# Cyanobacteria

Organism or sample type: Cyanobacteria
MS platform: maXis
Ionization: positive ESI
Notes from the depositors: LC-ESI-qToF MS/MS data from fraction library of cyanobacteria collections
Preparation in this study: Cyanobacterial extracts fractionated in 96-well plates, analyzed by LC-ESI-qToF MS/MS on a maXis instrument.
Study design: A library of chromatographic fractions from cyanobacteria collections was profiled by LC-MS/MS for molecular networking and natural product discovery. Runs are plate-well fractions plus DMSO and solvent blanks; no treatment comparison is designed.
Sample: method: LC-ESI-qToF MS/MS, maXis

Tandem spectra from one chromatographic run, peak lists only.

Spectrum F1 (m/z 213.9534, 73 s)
msms = [(101.003,10.5),(107.000,29.6),(107.997,6.3),(108.996,6.9),(116.005,22.4),(117.002,7.3),(125.012,11.5),(125.991,7.1),(134.978,9.4),(135.013,6.3),(135.053,27.8),(136.061,6.7),(136.981,12.0),(137.001,64.7),(137.023,6.7),(138.001,25.2),(138.075,6.6),(139.000,6.6),(145.006,7.7),(146.006,100.0),(147.007,19.3),(148.004,6.4),(151.967,6.6),(154.936,6.6),(155.015,10.1),(176.007,12.7),(177.007,10.5),(182.980,6.6)]

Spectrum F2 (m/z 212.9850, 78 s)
msms = [(97.995,16.8),(98.983,6.7),(107.001,13.4),(113.933,4.9),(116.005,18.1),(116.963,4.8),(121.099,5.6),(125.011,11.5),(125.993,11.7),(134.978,18.1),(135.053,18.6),(137.001,66.0),(137.096,5.6),(137.110,6.4),(137.999,5.8),(141.019,5.5),(143.173,6.7),(146.007,100.0),(147.004,23.2),(157.016,5.1),(164.967,5.4),(169.108,4.8),(176.009,17.4),(177.006,6.4),(178.947,5.1),(180.939,6.3),(186.078,4.9),(211.209,5.2)]

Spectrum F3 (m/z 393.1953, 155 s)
msms = [(134.959,63.8),(140.964,82.8),(167.036,74.1),(168.924,63.8),(177.839,74.1),(185.015,84.5),(206.924,62.1),(212.994,63.8),(224.953,65.5),(235.036,70.7),(254.947,79.3),(274.205,100.0),(302.005,87.9),(303.924,93.1),(307.030,63.8),(312.906,87.9),(313.185,70.7),(314.133,81.0),(315.153,72.4),(328.898,62.1),(330.177,74.1),(330.868,75.9),(331.010,70.7),(331.216,65.5),(345.200,93.1),(352.187,68.9),(375.045,81.0),(376.994,82.8)]

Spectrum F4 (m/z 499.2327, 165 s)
msms = [(127.038,14.8),(144.986,14.8),(149.028,21.6),(162.964,17.2),(181.051,18.8),(187.116,15.6),(208.206,15.6),(227.092,18.0),(253.139,16.0),(254.988,14.0),(266.873,14.4),(293.093,15.6),(295.302,15.6),(301.131,14.8),(301.190,15.2),(313.104,15.6),(315.090,17.6),(349.182,14.0),(350.181,14.8),(393.210,100.0),(394.204,19.6),(417.200,20.4),(420.144,15.6),(422.039,16.4),(425.337,17.6),(427.182,16.8),(472.169,17.6),(497.219,16.0)]

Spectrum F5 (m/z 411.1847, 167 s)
msms = [(117.034,17.2),(130.166,19.2),(152.063,16.0),(159.080,19.5),(210.082,16.4),(212.124,16.0),(215.094,16.4),(218.031,19.9),(241.101,22.3),(246.999,17.2),(261.132,24.6),(295.200,17.6),(305.156,100.0),(317.110,17.6),(324.252,17.6),(339.988,18.4),(341.238,19.2),(342.765,16.0),(352.124,18.8),(358.226,19.5),(369.172,16.8),(371.163,17.2),(388.277,20.7),(388.304,21.9),(395.154,16.4),(408.203,18.8),(408.701,19.5),(409.214,26.2)]

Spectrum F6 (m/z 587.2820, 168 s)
msms = [(104.105,24.3),(128.070,30.2),(150.060,32.2),(217.080,25.6),(229.073,24.3),(229.926,24.3),(241.101,24.3),(293.094,55.9),(295.186,25.6),(307.118,28.3),(339.768,27.0),(341.105,25.6),(341.223,28.3),(350.185,28.9),(367.209,28.3),(373.021,25.0),(381.899,34.8),(397.230,25.6),(437.230,45.4),(481.265,100.0),(487.185,25.0),(501.120,38.8),(502.181,26.3),(552.228,28.3),(566.196,27.0),(568.277,28.3),(573.331,25.6),(584.364,30.9)]

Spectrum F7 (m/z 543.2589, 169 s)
msms = [(134.031,15.0),(148.120,19.9),(180.024,17.8),(229.064,17.8),(251.069,18.9),(285.272,17.8),(303.085,15.7),(305.157,25.5),(325.120,17.8),(326.143,17.5),(393.206,65.0),(394.213,15.4),(431.681,15.4),(434.344,15.4),(437.235,100.0),(439.231,18.9),(445.943,17.1),(457.056,16.8),(469.112,16.1),(481.005,21.0),(488.463,19.2),(493.022,16.4),(498.992,22.7),(505.952,19.2),(510.987,24.5),(511.251,34.2),(540.791,15.4),(541.300,17.1)]

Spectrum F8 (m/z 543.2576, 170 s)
msms = [(121.062,13.3),(124.083,13.0),(133.084,14.0),(138.984,15.2),(241.102,44.7),(291.344,17.2),(300.279,23.8),(325.248,13.5),(369.389,13.5),(392.254,13.0),(393.207,64.4),(394.210,21.9),(430.105,18.4),(430.173,12.8),(437.233,100.0),(438.239,32.9),(442.084,13.8),(451.249,13.5),(480.482,13.0),(490.735,13.5),(492.964,13.8),(497.117,12.8),(498.392,16.0),(498.494,20.4),(505.696,13.0),(510.483,13.8),(512.251,13.0),(519.012,14.5)]

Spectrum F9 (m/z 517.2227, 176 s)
msms = [(121.016,8.1),(138.057,10.2),(140.049,11.0),(154.087,7.7),(179.921,9.5),(209.106,10.6),(216.026,8.9),(229.076,16.2),(234.116,9.3),(261.128,16.4),(305.157,100.0),(306.160,26.4),(307.153,8.3),(311.096,9.8),(312.129,8.3),(335.144,7.9),(343.159,7.9),(352.229,8.7),(358.705,8.7),(427.252,8.1),(429.147,8.1),(433.105,8.5),(437.274,7.7),(463.080,7.7),(464.125,7.7),(497.185,8.1),(501.312,8.7),(515.188,9.7)]

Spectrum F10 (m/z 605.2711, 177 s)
msms = [(121.025,7.7),(148.077,9.1),(155.985,8.7),(194.961,8.5),(211.148,8.7),(226.227,9.6),(238.051,8.7),(241.107,9.1),(245.020,8.7),(249.077,8.3),(279.966,8.1),(307.097,8.3),(340.095,10.8),(349.183,26.8),(374.865,8.5),(379.174,7.9),(381.102,9.6),(385.185,8.5),(393.210,100.0),(393.324,9.1),(394.212,26.4),(448.814,9.8),(507.279,8.1),(519.471,8.5),(568.144,9.6),(602.236,9.6),(602.339,7.9),(603.269,9.1)]

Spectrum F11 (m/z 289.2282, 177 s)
msms = [(123.081,56.1),(132.965,52.1),(136.092,53.1),(140.143,52.1),(151.073,48.0),(167.080,54.1),(167.103,58.2),(183.075,48.0),(209.085,82.7),(209.117,51.1),(213.128,49.0),(216.222,48.0),(217.095,50.0),(220.927,48.0),(221.057,47.0),(223.134,100.0),(224.130,50.0),(231.078,49.0),(233.181,66.4),(236.096,56.1),(243.145,48.0),(246.080,49.0),(256.979,45.9),(267.126,53.1),(273.185,49.0),(274.255,49.0),(276.947,59.2),(286.855,55.1)]

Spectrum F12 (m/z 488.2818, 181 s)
msms = [(125.060,20.2),(155.106,17.4),(190.098,17.4),(208.961,18.6),(243.082,19.8),(249.142,17.4),(267.116,22.3),(284.181,25.2),(327.204,19.8),(335.143,20.7),(349.953,18.2),(371.145,19.4),(387.950,22.3),(399.171,21.9),(411.160,17.4),(412.278,19.4),(413.270,100.0),(414.264,20.7),(441.005,19.8),(448.008,18.6),(453.279,18.2),(469.810,23.1),(470.285,42.1),(471.294,26.4),(483.737,16.9),(484.850,26.9),(485.801,18.6),(486.249,16.9)]

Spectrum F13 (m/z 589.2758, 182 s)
msms = [(122.078,7.7),(140.957,9.5),(162.025,7.5),(167.070,6.7),(204.119,7.4),(214.945,6.9),(241.100,8.3),(277.136,7.4),(313.223,7.0),(331.118,7.5),(333.165,6.7),(349.182,100.0),(350.186,12.2),(350.397,7.5),(351.188,9.5),(375.208,8.3),(419.003,7.4),(420.209,6.7),(427.038,7.7),(427.161,7.9),(444.801,6.6),(461.774,8.3),(492.315,7.0),(541.222,9.1),(551.330,7.4),(559.025,7.4),(587.273,7.2),(587.344,7.0)]

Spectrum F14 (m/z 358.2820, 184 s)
msms = [(109.029,50.9),(109.102,50.9),(132.071,52.6),(134.980,43.1),(142.159,42.2),(150.157,50.0),(184.060,41.4),(189.128,47.4),(199.073,44.0),(219.869,40.5),(229.124,50.0),(236.102,47.4),(243.117,79.3),(277.109,44.0),(281.062,50.0),(283.232,42.2),(297.045,46.6),(298.756,44.8),(299.100,47.4),(300.913,50.9),(310.075,47.4),(315.093,41.4),(315.168,61.2),(317.216,42.2),(321.241,42.2),(338.163,49.2),(356.226,68.1),(356.274,100.0)]

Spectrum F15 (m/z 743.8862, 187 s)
msms = [(369.179,13.4),(410.181,10.7),(413.258,12.2),(449.113,13.9),(470.764,12.9),(580.808,11.2),(583.598,12.2),(585.301,11.5),(607.310,12.0),(639.373,13.9),(655.434,12.0),(655.837,12.7),(660.038,11.0),(664.104,11.0),(685.387,13.9),(701.861,14.4),(703.890,11.5),(704.383,11.5),(706.889,19.3),(707.882,17.8),(718.388,16.8),(722.398,11.2),(731.404,14.6),(733.408,12.2),(740.400,49.5),(740.901,100.0),(741.404,54.4),(741.901,29.0)]

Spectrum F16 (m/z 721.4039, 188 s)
msms = [(100.112,53.4),(101.069,35.8),(102.091,39.9),(186.085,37.8),(211.142,45.9),(227.134,48.0),(255.103,35.8),(331.905,43.2),(392.827,37.8),(428.275,37.1),(478.321,63.5),(515.327,43.9),(533.854,43.2),(592.865,35.8),(605.885,100.0),(606.387,54.7),(606.883,39.2),(615.403,59.5),(647.166,38.5),(665.917,58.8),(699.774,35.8),(700.802,37.8),(707.171,44.6),(712.427,83.1),(712.928,95.3),(713.422,54.7),(713.913,40.5),(718.242,49.3)]

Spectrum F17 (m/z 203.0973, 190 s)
msms = [(66.082,29.0),(108.962,19.2),(109.064,20.8),(111.088,18.4),(115.977,20.8),(119.086,19.2),(120.997,24.3),(125.098,20.0),(125.992,20.0),(129.964,18.1),(131.085,21.6),(135.082,20.0),(145.048,19.6),(153.041,20.0),(155.102,20.8),(156.042,20.0),(159.970,20.8),(162.975,100.0),(163.040,20.8),(171.060,18.8),(173.047,22.0),(173.990,23.1),(180.981,20.4),(184.970,22.8),(187.146,20.0),(189.057,23.1),(190.101,20.4),(191.073,19.6)]

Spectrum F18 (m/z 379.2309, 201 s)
msms = [(124.989,19.6),(136.088,22.2),(142.084,22.2),(144.051,23.5),(146.122,19.6),(161.057,18.7),(162.979,27.1),(175.005,18.2),(201.131,30.2),(209.123,20.0),(223.151,19.6),(226.954,19.6),(250.092,18.7),(273.237,18.7),(279.159,18.2),(280.119,24.0),(285.101,23.5),(289.175,18.7),(291.128,23.5),(301.155,20.0),(303.065,19.6),(320.155,23.5),(322.048,20.4),(324.130,19.6),(331.131,20.4),(372.203,18.7),(377.198,24.4),(377.228,100.0)]

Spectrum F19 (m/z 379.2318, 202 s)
msms = [(95.090,17.9),(123.112,18.3),(143.068,17.5),(163.071,17.5),(166.184,20.3),(177.070,18.3),(188.147,17.5),(191.156,17.5),(195.094,19.9),(213.180,19.9),(221.092,18.3),(221.152,17.9),(223.133,19.9),(257.924,21.5),(263.121,21.9),(265.182,18.3),(266.730,23.1),(278.134,25.1),(280.156,21.1),(301.130,18.7),(303.082,19.1),(310.356,23.5),(319.183,23.5),(328.095,19.5),(336.150,20.3),(370.087,18.7),(377.188,21.1),(377.230,100.0)]

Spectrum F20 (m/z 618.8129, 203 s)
msms = [(104.868,68.9),(120.083,54.5),(169.098,100.0),(199.171,63.3),(208.131,54.5),(241.126,56.7),(277.136,57.8),(279.157,54.5),(298.147,57.8),(331.242,65.6),(347.193,55.5),(354.859,68.9),(362.162,83.3),(378.821,55.5),(396.036,60.0),(418.229,57.8),(423.209,66.7),(467.536,67.8),(539.346,58.9),(568.808,58.9),(571.326,64.4),(597.828,65.6),(601.811,62.2),(609.833,57.8),(610.324,63.3),(610.828,56.7),(615.830,67.8),(616.274,56.7)]

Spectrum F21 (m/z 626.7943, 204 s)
msms = [(183.084,50.0),(230.083,51.2),(243.108,52.4),(307.163,51.2),(311.187,63.1),(316.175,56.0),(359.217,56.0),(404.193,63.1),(411.137,57.1),(414.692,65.5),(445.099,52.4),(453.065,56.0),(475.231,52.4),(497.980,59.5),(529.906,71.4),(539.538,67.9),(582.781,51.2),(597.965,71.4),(605.821,56.0),(608.793,57.1),(612.786,58.3),(618.343,51.2),(618.812,54.8),(619.329,51.2),(620.313,100.0),(620.844,56.0),(623.265,86.9),(625.263,52.4)]

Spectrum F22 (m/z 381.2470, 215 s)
msms = [(177.092,23.3),(187.114,22.4),(211.771,25.1),(216.987,22.9),(231.008,20.6),(239.161,22.4),(251.082,31.9),(259.114,22.9),(261.780,26.9),(265.127,34.1),(267.108,22.4),(273.073,22.4),(290.103,23.3),(291.186,22.0),(292.110,23.8),(292.930,21.5),(295.162,36.3),(295.210,25.6),(296.100,20.2),(298.110,23.8),(301.173,26.9),(307.066,21.1),(309.340,22.4),(313.108,22.4),(320.073,25.6),(344.122,22.4),(353.653,22.0),(379.243,100.0)]

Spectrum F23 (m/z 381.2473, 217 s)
msms = [(133.061,42.9),(173.023,40.4),(193.053,69.8),(195.990,46.2),(207.138,42.0),(209.056,46.2),(217.115,43.7),(226.178,41.2),(229.091,41.2),(230.053,39.5),(253.120,39.5),(261.960,46.2),(263.127,43.7),(263.159,39.5),(267.106,47.9),(292.126,37.8),(295.162,43.7),(301.179,39.5),(301.214,52.1),(303.227,44.6),(306.110,39.5),(320.047,37.8),(324.202,41.2),(348.090,47.1),(366.946,42.9),(378.247,40.4),(379.160,68.9),(379.243,100.0)]

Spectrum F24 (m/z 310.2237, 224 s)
msms = [(82.877,46.3),(101.003,50.0),(109.066,49.1),(123.118,43.5),(125.101,50.0),(131.087,41.7),(135.119,45.4),(144.077,53.7),(152.945,42.6),(170.954,49.1),(185.800,59.3),(209.071,48.2),(225.057,49.1),(235.002,42.6),(235.128,75.0),(235.173,39.8),(236.142,40.8),(239.078,47.2),(253.142,49.1),(254.083,42.6),(257.936,45.4),(268.954,41.7),(270.248,41.7),(275.202,41.7),(276.103,40.8),(279.150,57.4),(291.192,100.0),(308.224,73.2)]

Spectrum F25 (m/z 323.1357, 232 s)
msms = [(124.092,47.6),(140.150,52.4),(147.114,63.1),(153.071,50.0),(164.987,45.2),(177.059,52.4),(197.073,50.0),(219.008,54.7),(223.100,51.2),(229.109,45.2),(231.089,63.1),(232.064,45.2),(242.996,53.6),(243.095,64.3),(244.058,66.6),(245.080,61.9),(253.097,64.3),(259.149,45.2),(274.910,50.0),(285.277,61.9),(287.252,76.2),(290.917,48.8),(291.192,50.0),(303.075,47.6),(309.112,45.2),(321.031,45.2),(321.164,71.4),(321.203,100.0)]

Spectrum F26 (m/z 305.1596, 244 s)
msms = [(155.104,69.6),(158.969,64.6),(171.073,60.8),(172.126,96.2),(195.030,59.5),(218.201,63.3),(220.932,54.5),(221.053,58.2),(225.156,55.7),(227.101,59.5),(236.142,63.3),(236.950,63.3),(238.023,72.1),(248.973,64.6),(249.111,55.7),(256.009,63.3),(259.088,67.1),(259.245,89.9),(266.104,68.4),(267.995,65.8),(270.205,55.7),(276.096,60.8),(276.136,60.8),(288.228,55.7),(300.979,76.0),(303.132,59.5),(303.161,100.0),(303.207,70.9)]

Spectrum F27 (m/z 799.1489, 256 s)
msms = [(164.934,6.3),(226.946,6.5),(308.892,6.7),(313.142,12.9),(327.222,7.2),(383.152,7.2),(408.224,6.4),(553.237,8.4),(567.268,19.5),(569.268,6.8),(599.210,6.1),(599.357,7.5),(611.257,7.6),(653.254,6.5),(653.341,10.3),(654.260,8.8),(654.359,7.1),(675.921,6.1),(691.221,6.0),(719.221,100.0),(720.223,30.7),(721.230,18.3),(722.217,9.3),(722.285,6.1),(723.208,6.5),(737.290,6.1),(795.547,8.9),(797.413,8.1)]

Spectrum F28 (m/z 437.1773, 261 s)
msms = [(140.054,32.9),(157.021,36.9),(166.972,32.2),(171.141,38.9),(188.097,35.6),(201.049,38.2),(226.086,36.2),(243.138,32.2),(265.191,41.6),(274.073,32.9),(289.185,30.9),(300.924,37.6),(303.116,30.2),(305.150,36.9),(309.067,46.3),(315.139,31.5),(318.927,32.2),(335.143,32.9),(337.124,29.5),(344.919,42.3),(355.141,37.6),(373.144,32.2),(373.200,100.0),(391.146,32.9),(400.031,34.9),(406.220,35.6),(415.271,30.9),(428.058,36.2)]

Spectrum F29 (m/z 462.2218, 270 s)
msms = [(151.119,91.1),(158.964,61.2),(203.787,71.6),(219.099,61.2),(260.946,59.7),(262.156,67.2),(269.990,64.2),(273.925,100.0),(273.974,68.7),(337.104,68.7),(342.094,67.2),(343.944,65.7),(347.181,67.2),(348.845,65.7),(359.119,70.2),(360.210,61.2),(367.174,70.2),(369.137,77.6),(373.128,59.7),(374.159,64.2),(376.890,64.2),(391.142,62.7),(393.225,59.7),(405.114,67.2),(424.167,61.2),(429.014,71.6),(437.198,64.2),(438.118,70.2)]

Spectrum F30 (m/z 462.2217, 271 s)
msms = [(174.035,78.9),(207.079,78.9),(214.915,73.7),(222.079,73.7),(226.960,86.0),(309.256,78.9),(309.918,87.7),(310.959,100.0),(321.174,80.7),(326.891,86.0),(360.902,80.7),(362.923,75.4),(369.049,86.0),(379.142,93.0),(384.025,93.0),(384.224,80.7),(386.114,78.9),(393.229,77.2),(395.074,93.0),(401.166,77.2),(409.160,80.7),(410.899,77.2),(413.230,75.4),(425.053,73.7),(434.257,94.7),(442.202,73.7),(460.052,77.2),(460.287,77.2)]

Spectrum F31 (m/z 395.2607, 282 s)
msms = [(95.047,22.3),(177.091,25.3),(206.126,22.3),(236.130,24.3),(254.096,21.4),(256.103,29.6),(280.076,22.8),(300.917,22.8),(306.888,21.9),(307.226,26.7),(312.815,27.7),(330.123,22.8),(334.897,24.8),(339.189,21.4),(343.178,23.3),(347.181,38.8),(353.195,23.8),(357.152,35.5),(358.049,27.7),(358.155,35.9),(358.893,27.7),(361.144,21.9),(368.102,22.3),(371.190,22.8),(376.153,28.2),(391.180,25.7),(393.227,100.0),(393.265,29.1)]

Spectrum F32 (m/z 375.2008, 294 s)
msms = [(107.051,28.9),(124.056,35.2),(133.086,37.3),(151.110,28.9),(176.795,30.3),(181.105,28.9),(218.914,33.1),(220.938,29.6),(222.951,35.2),(229.061,36.6),(231.099,31.7),(235.131,69.7),(271.208,39.5),(273.145,28.2),(277.149,30.3),(288.171,63.4),(289.192,32.4),(298.897,33.1),(299.203,30.3),(315.185,31.0),(317.220,29.6),(331.187,28.9),(337.176,40.1),(344.236,28.2),(362.037,33.1),(372.157,32.4),(373.136,41.5),(373.209,100.0)]

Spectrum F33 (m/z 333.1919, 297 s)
msms = [(121.025,10.7),(130.925,7.0),(133.060,12.9),(140.990,7.5),(147.076,6.5),(165.097,6.4),(204.117,6.6),(206.126,24.6),(207.100,100.0),(208.104,10.5),(209.110,6.9),(217.065,7.0),(224.103,11.0),(239.164,6.9),(245.150,9.1),(246.159,26.3),(247.129,34.9),(247.161,9.2),(248.133,8.6),(256.898,6.4),(258.156,7.5),(258.273,10.4),(269.013,7.5),(287.162,86.7),(288.165,14.8),(315.189,11.5),(331.157,10.2),(331.195,7.8)]

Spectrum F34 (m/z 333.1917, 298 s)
msms = [(110.035,4.2),(119.047,5.2),(131.048,4.9),(133.063,6.5),(145.096,4.3),(159.082,5.0),(165.063,4.3),(166.093,6.8),(188.132,4.7),(202.136,4.2),(205.117,6.2),(206.128,30.7),(207.100,100.0),(207.130,9.4),(208.102,10.3),(222.092,4.7),(235.128,5.8),(246.160,8.2),(247.131,29.7),(287.164,44.7),(288.164,9.5),(289.177,8.5),(304.045,4.7),(315.196,6.1),(315.806,4.7),(316.204,5.7),(331.160,7.3),(331.191,5.7)]

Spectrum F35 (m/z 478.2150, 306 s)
msms = [(155.101,57.0),(167.930,58.1),(204.062,58.1),(216.160,59.1),(223.101,59.1),(228.922,69.9),(244.113,57.0),(263.122,75.3),(295.014,55.9),(303.875,51.6),(325.270,52.7),(361.987,51.6),(369.140,90.3),(369.167,64.5),(378.049,55.9),(387.152,50.6),(392.160,68.8),(397.165,61.3),(406.340,50.6),(409.213,61.3),(411.171,69.9),(416.029,61.3),(428.179,100.0),(433.116,52.7),(438.297,61.3),(448.826,54.9),(463.241,52.7),(465.454,50.6)]

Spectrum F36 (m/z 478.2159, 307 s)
msms = [(121.062,83.9),(140.068,52.9),(151.146,54.0),(185.077,54.0),(188.103,70.1),(205.096,66.7),(227.130,64.3),(258.998,55.2),(272.211,54.0),(289.215,56.3),(302.147,71.3),(311.180,63.2),(351.128,82.7),(351.940,59.8),(369.134,75.8),(375.199,85.0),(376.156,54.0),(400.237,66.7),(405.162,100.0),(406.169,55.2),(410.174,71.3),(418.493,54.0),(429.178,91.9),(437.855,56.3),(445.232,70.1),(445.833,69.0),(452.548,64.3),(467.294,71.3)]

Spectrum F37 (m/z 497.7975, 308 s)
msms = [(106.112,76.9),(158.964,94.3),(162.943,75.0),(184.068,71.2),(188.127,100.0),(193.161,86.6),(198.960,92.3),(226.946,90.4),(268.132,86.6),(292.157,75.0),(314.881,75.0),(325.101,80.8),(359.213,80.8),(361.030,75.0),(361.896,71.2),(385.188,94.3),(411.088,94.3),(433.233,80.8),(434.248,76.9),(437.239,71.2),(444.254,86.6),(450.193,88.5),(466.223,78.9),(477.120,84.6),(479.244,75.0),(489.312,71.2),(489.801,86.6),(496.213,80.8)]

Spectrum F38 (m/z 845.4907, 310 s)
msms = [(107.963,75.0),(270.991,64.3),(272.053,82.1),(304.170,69.7),(311.921,75.0),(351.224,64.3),(357.232,71.4),(359.160,62.5),(414.971,84.0),(446.745,85.7),(479.740,69.7),(483.829,66.1),(514.339,75.0),(515.057,67.9),(596.121,82.1),(631.990,87.5),(696.104,75.0),(700.263,100.0),(701.328,91.1),(731.756,75.0),(768.988,96.5),(796.342,64.3),(802.791,62.5),(810.268,92.9),(824.099,64.3),(841.544,87.5)]

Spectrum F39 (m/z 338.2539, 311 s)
msms = [(97.066,36.6),(103.057,36.6),(116.950,32.8),(134.130,34.3),(145.103,39.7),(153.132,34.3),(165.118,39.7),(180.106,38.9),(183.122,35.1),(184.020,32.8),(189.166,37.4),(194.115,62.6),(195.130,35.1),(208.131,42.7),(217.158,34.3),(233.158,38.1),(239.136,42.0),(265.136,38.1),(268.080,39.7),(273.188,61.8),(291.195,100.0),(292.195,57.2),(298.877,38.1),(310.099,33.6),(310.864,35.9),(317.184,43.5),(321.180,35.1),(336.249,93.1)]

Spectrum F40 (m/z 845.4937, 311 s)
msms = [(281.847,67.2),(338.250,57.8),(357.149,84.4),(358.150,100.0),(359.217,61.0),(439.139,81.3),(499.045,57.8),(502.193,61.0),(556.256,59.4),(578.708,61.0),(582.276,59.4),(595.324,64.1),(612.968,57.8),(621.180,61.0),(628.323,64.1),(643.106,56.3),(671.354,62.5),(677.101,57.8),(679.293,84.4),(697.144,59.4),(709.743,62.5),(723.804,54.7),(759.185,59.4),(783.973,54.7),(821.296,65.7),(841.570,46.9),(842.578,57.8),(843.060,56.3)]

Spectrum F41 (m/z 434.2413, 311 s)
msms = [(115.079,62.6),(121.064,51.8),(133.086,61.5),(177.112,55.4),(181.102,50.6),(199.120,73.5),(221.136,100.0),(235.130,51.8),(243.151,61.5),(271.129,53.0),(303.126,49.4),(304.198,61.5),(312.917,59.0),(337.077,55.4),(338.910,53.0),(353.151,54.2),(369.183,61.5),(378.735,54.2),(390.145,56.6),(393.153,50.6),(397.090,53.0),(405.162,83.1),(419.336,61.5),(424.749,61.5),(425.184,61.5),(431.197,53.0),(431.247,56.6),(431.747,61.5)]

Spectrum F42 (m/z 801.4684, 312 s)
msms = [(121.104,94.6),(264.922,65.5),(303.085,72.7),(308.951,85.5),(338.265,89.1),(357.143,70.9),(375.217,43.6),(480.189,63.7),(566.245,65.5),(597.851,65.5),(599.249,63.7),(610.433,96.4),(612.298,80.0),(651.800,100.0),(655.290,76.4),(657.748,70.9),(686.929,87.3),(720.226,76.4),(736.031,96.4),(753.208,80.0),(757.312,74.5),(769.871,72.7),(797.542,85.5),(798.562,85.5),(799.185,70.9),(799.536,61.9)]

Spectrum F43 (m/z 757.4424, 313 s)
msms = [(292.041,100.0),(339.261,92.2),(347.225,86.3),(357.148,66.6),(375.160,86.3),(419.210,76.4),(441.155,78.4),(454.824,76.4),(499.912,76.4),(500.166,88.3),(563.073,74.5),(575.423,72.5),(598.752,80.4),(628.038,90.2),(633.031,68.6),(693.197,70.6),(694.938,90.2),(715.034,84.3),(732.402,76.4),(735.696,68.6),(753.525,70.6)]

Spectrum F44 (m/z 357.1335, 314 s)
msms = [(101.083,52.3),(107.074,59.3),(129.071,48.8),(133.088,62.8),(166.900,54.6),(220.938,62.8),(238.087,53.5),(254.114,50.0),(258.188,53.5),(260.885,55.8),(267.145,69.7),(274.185,53.5),(277.175,70.9),(287.157,48.8),(288.918,100.0),(289.177,57.0),(302.181,60.5),(306.702,64.0),(307.693,69.7),(313.216,62.8),(319.232,66.3),(322.262,58.1),(328.746,86.0),(333.185,77.9),(335.040,57.0),(335.755,53.5),(354.250,55.8),(355.179,100.0)]

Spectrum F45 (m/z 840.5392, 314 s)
msms = [(133.095,51.4),(134.982,54.3),(135.082,55.7),(159.090,58.6),(204.139,60.0),(226.951,100.0),(261.152,50.0),(270.971,54.3),(323.202,60.0),(357.145,50.0),(362.926,54.3),(419.866,54.3),(429.162,70.0),(451.118,51.4),(527.187,61.4),(536.637,65.7),(583.279,52.9),(586.923,64.3),(681.359,57.1),(702.513,61.4),(727.036,82.9),(735.707,54.3),(753.126,50.0),(763.182,52.9),(765.212,65.7),(840.551,97.1)]

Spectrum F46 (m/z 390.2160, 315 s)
msms = [(75.890,30.4),(133.063,24.4),(133.100,25.6),(149.093,32.1),(159.042,28.0),(165.095,25.0),(173.135,26.2),(205.078,25.0),(218.248,28.0),(219.105,31.6),(228.125,23.8),(232.134,23.8),(235.129,75.6),(244.140,32.1),(253.176,27.4),(264.022,28.6),(271.135,36.3),(291.225,26.8),(294.194,40.5),(313.156,26.2),(330.162,25.0),(333.149,32.7),(347.188,74.4),(359.220,26.8),(374.194,32.7),(387.227,26.2),(387.723,100.0),(388.357,23.8)]

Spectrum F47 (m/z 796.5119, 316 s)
msms = [(133.086,52.9),(135.084,65.7),(147.083,52.9),(165.089,51.4),(177.125,61.5),(233.181,61.5),(247.198,51.4),(277.213,100.0),(301.165,57.2),(353.207,55.7),(359.213,51.4),(375.184,62.9),(375.211,71.4),(411.140,68.6),(446.859,74.3),(477.132,62.9),(517.671,57.2),(531.092,67.2),(543.789,57.2),(566.245,87.2),(660.850,68.6),(663.195,54.3),(702.856,74.3),(717.198,81.4),(717.740,54.3),(718.222,67.2),(721.306,52.9),(780.596,58.6)]

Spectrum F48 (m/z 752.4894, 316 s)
msms = [(107.037,50.0),(131.071,70.5),(133.086,67.9),(135.051,50.0),(177.109,56.4),(185.055,57.7),(222.164,50.0),(226.954,55.1),(230.107,61.5),(231.189,65.4),(233.186,60.2),(234.193,100.0),(257.131,57.7),(259.209,53.8),(322.962,52.6),(323.181,52.6),(373.309,52.6),(375.218,59.0),(438.192,76.9),(462.470,55.1),(505.137,62.8),(546.279,48.7),(552.324,56.4),(594.062,53.8),(645.019,56.4),(649.135,51.3),(654.862,48.7),(736.482,93.6)]

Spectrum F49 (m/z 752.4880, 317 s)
msms = [(133.085,100.0),(133.978,25.7),(147.076,25.7),(158.967,27.9),(159.115,21.8),(165.089,26.8),(165.212,22.3),(186.085,25.7),(226.948,25.1),(233.197,41.9),(277.216,34.6),(277.245,24.6),(339.265,22.9),(342.893,23.5),(361.192,25.1),(367.823,25.1),(375.207,21.8),(376.256,24.6),(401.943,23.5),(416.870,23.5),(442.138,30.7),(478.176,21.8),(556.274,22.9),(671.060,22.3),(678.738,22.9),(687.305,30.7),(688.657,25.1),(733.409,24.0)]

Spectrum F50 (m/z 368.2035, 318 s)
msms = [(135.116,53.9),(175.068,46.1),(177.112,43.8),(191.899,51.7),(212.968,39.3),(221.130,52.8),(238.924,60.7),(248.248,42.7),(250.114,53.9),(265.132,57.3),(271.178,66.3),(280.882,49.4),(289.179,33.7),(290.166,37.1),(292.160,39.3),(293.137,41.6),(299.119,62.9),(299.275,46.1),(327.238,58.4),(336.123,48.3),(344.136,45.0),(353.428,49.4),(364.285,48.3),(365.223,84.3),(365.353,48.3),(365.705,100.0),(366.168,38.2),(366.202,47.2)]

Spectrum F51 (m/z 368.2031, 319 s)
msms = [(144.098,35.4),(151.075,39.8),(158.932,38.1),(169.074,38.9),(174.892,48.7),(177.065,55.7),(200.116,43.4),(214.909,31.8),(223.103,31.0),(230.077,34.5),(244.014,31.0),(251.086,38.9),(289.177,51.3),(292.078,46.0),(303.185,35.4),(327.195,40.7),(327.233,38.1),(331.096,31.0),(344.845,52.2),(345.211,35.4),(351.130,23.0),(356.198,36.3),(365.198,36.3),(365.707,100.0),(366.210,37.2)]
